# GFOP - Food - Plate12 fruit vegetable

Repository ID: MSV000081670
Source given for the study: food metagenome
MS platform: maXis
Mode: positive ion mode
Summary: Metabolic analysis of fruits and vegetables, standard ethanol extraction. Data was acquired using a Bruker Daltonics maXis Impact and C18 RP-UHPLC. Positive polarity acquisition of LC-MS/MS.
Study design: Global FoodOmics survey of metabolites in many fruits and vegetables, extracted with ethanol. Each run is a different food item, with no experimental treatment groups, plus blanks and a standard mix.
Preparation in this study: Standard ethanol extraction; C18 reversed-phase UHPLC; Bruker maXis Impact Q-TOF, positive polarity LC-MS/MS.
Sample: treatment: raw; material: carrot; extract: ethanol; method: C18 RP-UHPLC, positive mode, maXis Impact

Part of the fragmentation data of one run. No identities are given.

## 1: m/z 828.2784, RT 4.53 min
peak_mz | I(rel)
121.027 | 20
127.031 | 12
186.108 | 21
230.095 | 20
291.098 | 18
323.126 | 48
324.127 | 11
461.164 | 21
462.158 | 8
725.220 | 19
726.216 | 10
727.216 | 5
784.286 | 100
785.290 | 49
786.290 | 18

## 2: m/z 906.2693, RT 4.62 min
peak_mz | I(rel)
121.027 | 40
122.029 | 4
162.022 | 2
179.048 | 12
233.058 | 4
291.100 | 34
292.105 | 7
308.090 | 24
309.092 | 2
323.126 | 100
324.129 | 22
325.132 | 4
461.157 | 82
462.161 | 28
463.165 | 3

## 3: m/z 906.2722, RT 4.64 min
peak_mz | I(rel)
121.027 | 30
122.033 | 4
179.047 | 6
233.057 | 2
291.101 | 27
292.105 | 3
308.090 | 15
323.127 | 100
324.130 | 23
325.135 | 4
461.157 | 55
462.160 | 18
463.164 | 3

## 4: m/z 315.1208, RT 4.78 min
peak_mz | I(rel)
105.032 | 3
149.059 | 10
297.107 | 1
315.119 | 100

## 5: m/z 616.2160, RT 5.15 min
peak_mz | I(rel)
121.028 | 100
122.032 | 8
131.050 | 7
137.060 | 9
161.058 | 17
162.063 | 9
177.055 | 11
187.073 | 4
199.077 | 7
259.076 | 5
260.074 | 4
263.105 | 5
291.099 | 20
292.106 | 6
299.082 | 6
307.095 | 9
337.110 | 10
338.108 | 6
393.974 | 8
413.969 | 4
429.132 | 74
430.135 | 24
431.145 | 5
461.148 | 7
462.161 | 5
477.983 | 8
540.004 | 21
558.010 | 11

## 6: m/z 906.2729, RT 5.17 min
peak_mz | I(rel)
121.028 | 100
122.030 | 13
131.049 | 10
161.059 | 30
163.075 | 22
177.031 | 16
177.078 | 11
179.046 | 26
193.031 | 85
233.058 | 11
247.040 | 10
264.070 | 23
291.099 | 25
299.090 | 12
308.089 | 59
309.091 | 10
323.126 | 22
337.088 | 9
339.099 | 78
340.103 | 13
393.109 | 24
429.133 | 39
430.130 | 11
461.159 | 24
468.143 | 46
469.147 | 9
529.124 | 9
606.173 | 15

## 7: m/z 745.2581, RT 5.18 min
peak_mz | I(rel)
121.028 | 100
122.030 | 6
130.051 | 14
131.053 | 4
133.060 | 3
137.056 | 3
146.072 | 4
147.075 | 21
149.058 | 4
161.059 | 17
162.068 | 3
163.077 | 5
177.053 | 7
179.068 | 3
199.075 | 12
291.101 | 21
292.107 | 4
295.129 | 3
299.092 | 7
323.127 | 26
324.127 | 7
337.109 | 8
429.084 | 5
429.133 | 62
430.130 | 11
431.138 | 3
461.159 | 20
462.161 | 6

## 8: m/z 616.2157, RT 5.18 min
peak_mz | I(rel)
121.028 | 100
122.032 | 11
131.048 | 8
161.058 | 19
163.075 | 9
291.100 | 13
307.096 | 9
323.129 | 10
393.967 | 11
429.134 | 41
430.135 | 20
461.159 | 9
477.995 | 19
540.001 | 29
558.013 | 15
569.276 | 15
570.273 | 9

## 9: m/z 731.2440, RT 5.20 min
peak_mz | I(rel)
121.028 | 100
122.032 | 7
133.059 | 3
137.061 | 3
161.059 | 17
162.064 | 6
163.075 | 4
177.052 | 4
179.069 | 2
187.076 | 3
199.075 | 8
200.077 | 2
259.077 | 2
291.100 | 21
292.104 | 5
295.130 | 3
297.112 | 3
299.089 | 7
323.125 | 19
337.107 | 7
338.104 | 2
429.134 | 58
430.134 | 16
461.160 | 14
462.164 | 5

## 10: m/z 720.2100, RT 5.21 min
peak_mz | I(rel)
121.027 | 100
122.035 | 4
131.041 | 5
137.054 | 5
161.058 | 12
163.074 | 8
177.054 | 6
177.079 | 4
187.076 | 4
193.031 | 32
199.067 | 6
259.077 | 4
282.075 | 7
291.100 | 26
295.128 | 5
299.089 | 4
311.135 | 5
323.127 | 16
324.125 | 5
337.104 | 7
429.130 | 59
430.134 | 22
461.161 | 22

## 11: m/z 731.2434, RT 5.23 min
peak_mz | I(rel)
121.028 | 100
122.032 | 8
131.048 | 5
137.059 | 6
161.058 | 15
163.075 | 5
177.054 | 6
179.067 | 6
199.075 | 8
217.082 | 4
259.074 | 4
291.102 | 30
292.105 | 9
293.098 | 4
299.089 | 5
323.128 | 14
324.132 | 5
337.105 | 10
429.132 | 64
430.133 | 17
461.159 | 16
462.162 | 5

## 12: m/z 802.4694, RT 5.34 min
peak_mz | I(rel)
70.066 | 3
86.097 | 13
87.099 | 3
157.093 | 5
167.081 | 6
173.126 | 3
185.090 | 15
199.144 | 5
201.123 | 11
227.137 | 37
228.141 | 4
270.181 | 7
279.170 | 13
280.166 | 22
298.173 | 28
299.178 | 4
312.227 | 14
340.223 | 32
341.219 | 5
366.202 | 6
445.246 | 3
463.254 | 100
464.255 | 26
465.256 | 3
506.295 | 3
524.302 | 3
576.333 | 3
619.374 | 4

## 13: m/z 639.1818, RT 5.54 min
peak_mz | I(rel)
121.027 | 12
129.069 | 4
157.065 | 14
189.089 | 5
291.099 | 5
292.103 | 4
324.127 | 7
325.131 | 4
401.090 | 3
639.185 | 100

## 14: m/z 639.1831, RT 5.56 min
peak_mz | I(rel)
121.029 | 10
122.034 | 3
128.062 | 3
129.069 | 7
137.059 | 7
157.064 | 24
158.068 | 5
189.091 | 9
190.095 | 2
211.072 | 3
212.075 | 2
213.011 | 2
217.083 | 2
231.017 | 5
291.105 | 4
292.101 | 3
293.103 | 2
323.126 | 4
324.131 | 4
325.136 | 4
341.138 | 2
365.074 | 2
383.073 | 6
384.077 | 2
397.096 | 2
401.086 | 3
402.081 | 2
639.181 | 100

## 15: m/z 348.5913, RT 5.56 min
peak_mz | I(rel)
109.066 | 5
121.027 | 44
128.063 | 5
129.067 | 17
137.059 | 44
145.067 | 6
151.007 | 5
157.065 | 19
169.016 | 5
173.060 | 5
175.076 | 6
176.984 | 10
187.026 | 11
189.092 | 8
194.993 | 17
213.006 | 46
231.017 | 100
232.021 | 11
249.027 | 7
263.105 | 7
291.102 | 11

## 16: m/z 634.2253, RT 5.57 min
peak_mz | I(rel)
121.028 | 57
122.032 | 7
129.068 | 2
137.058 | 11
157.064 | 18
158.065 | 3
185.055 | 2
189.089 | 5
199.073 | 4
217.082 | 3
263.103 | 7
291.101 | 52
292.105 | 15
293.076 | 3
293.109 | 3
308.102 | 5
323.127 | 100
324.130 | 13
341.137 | 7
342.141 | 2
383.077 | 3
401.091 | 3
461.159 | 8
462.163 | 4

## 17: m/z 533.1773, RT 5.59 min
peak_mz | I(rel)
131.045 | 2
132.053 | 2
133.063 | 2
161.059 | 1
185.057 | 15
186.061 | 3
201.049 | 3
202.062 | 3
216.073 | 9
217.075 | 1
309.067 | 3
323.129 | 1
339.079 | 1
353.102 | 3
503.166 | 4
504.170 | 2
533.176 | 100

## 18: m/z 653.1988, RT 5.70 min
peak_mz | I(rel)
121.028 | 13
122.031 | 5
263.111 | 3
291.103 | 13
292.106 | 11
323.127 | 28
324.128 | 7
325.125 | 4
337.102 | 12
338.104 | 5
377.141 | 7
483.141 | 15
515.166 | 12
535.129 | 9
536.132 | 4
653.197 | 100

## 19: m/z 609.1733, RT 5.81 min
peak_mz | I(rel)
121.028 | 44
121.064 | 5
122.031 | 7
131.048 | 100
132.050 | 9
133.065 | 14
149.058 | 21
161.058 | 51
162.063 | 13
163.074 | 32
185.056 | 10
261.088 | 4
265.121 | 7
293.120 | 9
309.071 | 5
471.135 | 14
472.142 | 5
609.171 | 11

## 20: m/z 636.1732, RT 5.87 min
peak_mz | I(rel)
103.054 | 9
121.028 | 61
122.031 | 6
131.048 | 100
132.052 | 9
133.063 | 13
137.060 | 3
147.043 | 14
161.059 | 49
162.063 | 5
163.075 | 58
164.077 | 3
177.054 | 4
179.071 | 16
185.057 | 7
199.074 | 4
201.051 | 3
259.074 | 3
291.101 | 24
292.102 | 7
317.099 | 2
323.128 | 7
337.107 | 5
339.085 | 6
429.133 | 32
430.135 | 9
461.159 | 6
501.149 | 6

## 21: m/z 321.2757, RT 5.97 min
peak_mz | I(rel)
127.072 | 4
133.031 | 3
137.055 | 3
139.072 | 4
209.150 | 100
210.155 | 11
213.008 | 5
231.016 | 4
321.279 | 10

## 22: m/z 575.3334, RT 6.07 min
peak_mz | I(rel)
245.105 | 4
263.115 | 7
299.161 | 100
300.165 | 19
317.170 | 10
318.174 | 2
333.138 | 3

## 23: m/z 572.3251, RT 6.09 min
peak_mz | I(rel)
119.049 | 13
123.114 | 3
128.064 | 3
129.067 | 3
141.126 | 2
143.083 | 3
193.018 | 2
227.094 | 3
245.104 | 9
259.171 | 2
263.115 | 13
264.120 | 3
294.206 | 2
295.122 | 2
296.156 | 3
299.160 | 100
300.165 | 13
305.154 | 3
315.126 | 4
317.171 | 12
333.136 | 6
397.228 | 3
434.236 | 4

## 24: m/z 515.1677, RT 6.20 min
peak_mz | I(rel)
124.998 | 5
137.058 | 24
161.059 | 10
184.073 | 46
187.074 | 7
199.074 | 4
213.009 | 4
231.014 | 6
259.074 | 7
260.078 | 3
263.100 | 4
276.075 | 4
291.103 | 18
292.100 | 10
293.111 | 6
323.125 | 21
324.132 | 4
325.131 | 3
347.120 | 5
364.060 | 3
368.060 | 3
377.135 | 8
382.059 | 3
385.101 | 3
400.084 | 5
485.157 | 19
486.161 | 11
515.168 | 100

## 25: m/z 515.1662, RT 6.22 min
peak_mz | I(rel)
121.031 | 5
137.058 | 32
138.067 | 6
161.059 | 20
162.062 | 5
184.072 | 11
187.074 | 6
199.073 | 13
231.018 | 12
231.080 | 8
259.075 | 13
260.081 | 9
263.110 | 5
291.101 | 36
292.106 | 14
293.112 | 8
323.128 | 27
324.130 | 8
331.052 | 10
347.117 | 5
364.062 | 5
370.069 | 5
377.130 | 8
397.097 | 6
400.083 | 8
485.157 | 26
486.162 | 11
515.166 | 100

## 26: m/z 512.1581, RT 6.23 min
peak_mz | I(rel)
121.028 | 5
137.059 | 40
138.062 | 6
161.059 | 25
187.074 | 3
199.074 | 12
200.078 | 4
231.081 | 13
232.087 | 4
248.080 | 4
259.074 | 11
260.081 | 6
261.084 | 4
263.106 | 13
276.077 | 5
291.031 | 4
291.100 | 100
292.104 | 28
293.110 | 5
295.132 | 8
308.102 | 4
323.126 | 43
324.129 | 13
331.047 | 4
370.072 | 4
382.070 | 4
400.084 | 3
485.158 | 14

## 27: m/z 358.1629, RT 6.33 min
peak_mz | I(rel)
131.003 | 9
137.061 | 25
147.030 | 10
149.011 | 16
151.006 | 8
156.035 | 46
158.993 | 9
161.059 | 12
167.023 | 8
176.986 | 14
177.008 | 15
187.027 | 10
191.021 | 8
194.995 | 13
199.077 | 8
203.082 | 9
213.006 | 35
231.016 | 100
231.083 | 14
232.022 | 10
259.071 | 11
260.081 | 12
276.079 | 10
277.138 | 15
291.103 | 19
292.102 | 8
311.066 | 11
335.188 | 12

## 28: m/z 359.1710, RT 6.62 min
peak_mz | I(rel)
97.029 | 7
98.975 | 11
128.024 | 7
131.001 | 38
143.000 | 7
147.033 | 21
149.012 | 54
156.035 | 100
158.995 | 16
167.023 | 24
170.994 | 7
177.006 | 22
189.006 | 11
191.022 | 16
203.021 | 10
217.036 | 11
219.015 | 9
228.055 | 16
233.028 | 10
237.027 | 9
237.062 | 13
278.142 | 20
279.039 | 8
293.052 | 15
311.063 | 29
337.203 | 22
338.207 | 8
359.168 | 21

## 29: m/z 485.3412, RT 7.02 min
peak_mz | I(rel)
179.084 | 32
191.084 | 30
193.100 | 31
202.077 | 34
203.083 | 50
204.089 | 30
205.099 | 41
215.084 | 62
216.091 | 41
217.100 | 67
218.106 | 27
227.084 | 26
228.092 | 35
229.099 | 69
231.079 | 27
231.116 | 46
233.096 | 36
241.098 | 79
242.106 | 32
243.115 | 31
245.096 | 51
247.111 | 27
255.117 | 40
257.096 | 28
259.110 | 49
271.108 | 28
313.273 | 100
485.341 | 75

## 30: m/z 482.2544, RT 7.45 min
peak_mz | I(rel)
81.070 | 4
95.085 | 6
98.985 | 2
109.101 | 5
121.101 | 3
123.118 | 5
127.015 | 7
133.101 | 3
135.118 | 3
137.132 | 3
147.117 | 2
148.997 | 42
155.009 | 4
167.007 | 3
183.042 | 4
200.983 | 4
201.052 | 4
218.994 | 7
223.029 | 3
257.010 | 2
263.237 | 3
337.203 | 7
337.273 | 100
338.276 | 20
473.198 | 3

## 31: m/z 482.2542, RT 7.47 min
peak_mz | I(rel)
81.069 | 3
83.086 | 3
95.085 | 5
97.101 | 2
98.984 | 2
107.086 | 4
109.100 | 4
123.120 | 3
127.015 | 5
133.101 | 3
135.115 | 2
137.130 | 3
147.116 | 3
148.997 | 38
155.007 | 2
167.006 | 4
182.973 | 2
183.040 | 5
200.982 | 4
218.993 | 5
223.033 | 2
257.008 | 5
263.233 | 4
337.206 | 5
337.273 | 100
338.276 | 23
339.280 | 2
473.195 | 5

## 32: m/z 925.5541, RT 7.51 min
peak_mz | I(rel)
155.011 | 2
183.041 | 21
201.050 | 5
263.236 | 2
337.273 | 100
338.277 | 24
339.279 | 3
445.271 | 5

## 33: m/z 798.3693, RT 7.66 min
peak_mz | I(rel)
83.050 | 25
291.121 | 100
292.126 | 13
313.103 | 40
331.116 | 2
413.157 | 22

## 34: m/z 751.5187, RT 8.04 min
peak_mz | I(rel)
148.995 | 3
184.072 | 3
205.106 | 2
749.505 | 2
751.518 | 100

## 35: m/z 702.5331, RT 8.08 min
peak_mz | I(rel)
95.087 | 7
133.086 | 31
161.134 | 5
177.110 | 14
183.039 | 14
201.046 | 4
221.141 | 6
261.223 | 5
263.232 | 5
291.226 | 6
313.278 | 5
365.103 | 10
503.302 | 24
504.310 | 5
573.486 | 18
574.493 | 10
575.502 | 100
576.506 | 30
577.521 | 23
702.526 | 6

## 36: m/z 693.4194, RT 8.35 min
peak_mz | I(rel)
413.181 | 7
521.304 | 8
522.307 | 5
575.506 | 6
597.490 | 13
598.480 | 5
693.416 | 100

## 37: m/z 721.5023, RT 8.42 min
peak_mz | I(rel)
95.083 | 3
148.996 | 8
183.041 | 3
184.072 | 3
239.239 | 3
313.273 | 6
337.265 | 3
365.102 | 4
551.503 | 19
552.503 | 12
575.498 | 7
576.509 | 3
577.520 | 4
595.470 | 10
596.473 | 3
597.483 | 9
598.477 | 3
599.503 | 13
600.509 | 3
721.505 | 100

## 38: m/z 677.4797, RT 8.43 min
peak_mz | I(rel)
184.070 | 2
576.508 | 3
577.519 | 2
677.480 | 100

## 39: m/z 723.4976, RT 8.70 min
peak_mz | I(rel)
109.101 | 10
148.997 | 40
183.044 | 12
239.232 | 18
261.219 | 8
263.233 | 6
277.218 | 7
313.270 | 11
335.257 | 8
337.274 | 8
467.369 | 7
505.383 | 7
507.414 | 7
551.504 | 100
552.503 | 45
553.503 | 7
573.486 | 6
575.502 | 10
590.495 | 8
595.472 | 38
596.471 | 14
597.484 | 21
598.492 | 18
599.505 | 38
600.508 | 12
601.522 | 29
721.480 | 15
723.497 | 28

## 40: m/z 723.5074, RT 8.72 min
peak_mz | I(rel)
121.100 | 7
123.118 | 11
148.996 | 52
155.011 | 7
183.041 | 12
184.072 | 10
239.239 | 10
261.221 | 13
263.235 | 8
313.274 | 11
335.257 | 10
337.275 | 15
467.375 | 10
468.377 | 7
551.423 | 7
551.500 | 100
552.506 | 57
553.507 | 10
573.487 | 9
595.472 | 27
596.493 | 14
597.483 | 23
598.493 | 18
599.502 | 45
600.510 | 25
601.516 | 48
602.521 | 11
721.480 | 12

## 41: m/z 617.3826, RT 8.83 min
peak_mz | I(rel)
81.070 | 6
109.102 | 28
110.107 | 4
155.108 | 9
173.115 | 12
183.041 | 6
229.145 | 8
245.225 | 4
263.235 | 11
264.237 | 4
287.949 | 4
291.939 | 4
331.952 | 10
337.274 | 9
373.966 | 6
393.969 | 15
413.973 | 9
415.971 | 10
455.987 | 11
475.995 | 16
477.990 | 24
478.986 | 4
491.372 | 100
492.378 | 35
493.377 | 4
540.004 | 75
541.007 | 5
558.016 | 23

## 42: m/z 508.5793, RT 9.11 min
peak_mz | I(rel)
89.060 | 5
365.109 | 6
508.582 | 100

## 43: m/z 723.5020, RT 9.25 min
peak_mz | I(rel)
93.072 | 4
95.086 | 4
119.086 | 4
121.101 | 5
148.997 | 56
167.009 | 4
183.043 | 6
239.237 | 9
261.221 | 5
313.275 | 13
314.271 | 6
337.271 | 6
341.307 | 6
551.503 | 100
552.506 | 36
553.509 | 7
575.502 | 15
576.505 | 6
595.469 | 27
596.478 | 14
597.486 | 30
598.490 | 13
599.503 | 48
600.506 | 16
601.516 | 51
602.523 | 10
721.479 | 16
723.492 | 29

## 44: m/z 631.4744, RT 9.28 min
peak_mz | I(rel)
631.320 | 4
631.387 | 4
631.475 | 100

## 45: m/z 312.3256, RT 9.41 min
peak_mz | I(rel)
88.076 | 11
312.325 | 100

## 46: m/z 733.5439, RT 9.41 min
peak_mz | I(rel)
164.010 | 2
184.072 | 16
185.072 | 2
590.570 | 2
597.480 | 2
604.530 | 4
733.543 | 100

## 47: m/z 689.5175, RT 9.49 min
peak_mz | I(rel)
81.031 | 2
117.088 | 2
365.107 | 2
575.504 | 2
686.453 | 2
689.517 | 100

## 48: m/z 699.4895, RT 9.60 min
peak_mz | I(rel)
105.070 | 3
109.100 | 3
123.116 | 3
131.087 | 6
183.042 | 4
239.236 | 3
263.237 | 3
313.271 | 5
355.299 | 9
356.303 | 3
367.300 | 3
384.326 | 100
385.330 | 18
386.333 | 2
401.353 | 45
402.355 | 13
573.486 | 18
574.492 | 8
575.503 | 38
576.505 | 15
577.516 | 5
665.596 | 34
666.601 | 14
667.601 | 2

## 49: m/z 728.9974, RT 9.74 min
peak_mz | I(rel)
95.084 | 4
109.101 | 4
147.115 | 7
148.998 | 6
183.039 | 8
261.218 | 6
262.254 | 10
263.238 | 8
272.258 | 8
280.264 | 23
298.273 | 9
335.255 | 5
337.274 | 5
341.302 | 8
534.486 | 11
552.498 | 44
553.506 | 15
570.511 | 27
571.509 | 7
599.503 | 23
600.503 | 18
601.516 | 100
602.523 | 33
603.530 | 23
604.540 | 4
725.509 | 4
727.495 | 4
728.999 | 44

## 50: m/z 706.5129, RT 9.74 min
peak_mz | I(rel)
108.083 | 9
117.091 | 4
155.011 | 6
175.131 | 8
184.072 | 16
203.051 | 5
365.102 | 14
366.121 | 4
576.510 | 13
577.512 | 50
578.519 | 12
703.533 | 100
703.623 | 8
704.460 | 5
704.537 | 41

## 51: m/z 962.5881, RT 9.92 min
peak_mz | I(rel)
335.258 | 2
337.267 | 1
681.344 | 5
682.348 | 2
683.364 | 7
684.366 | 2
799.532 | 1
962.589 | 100
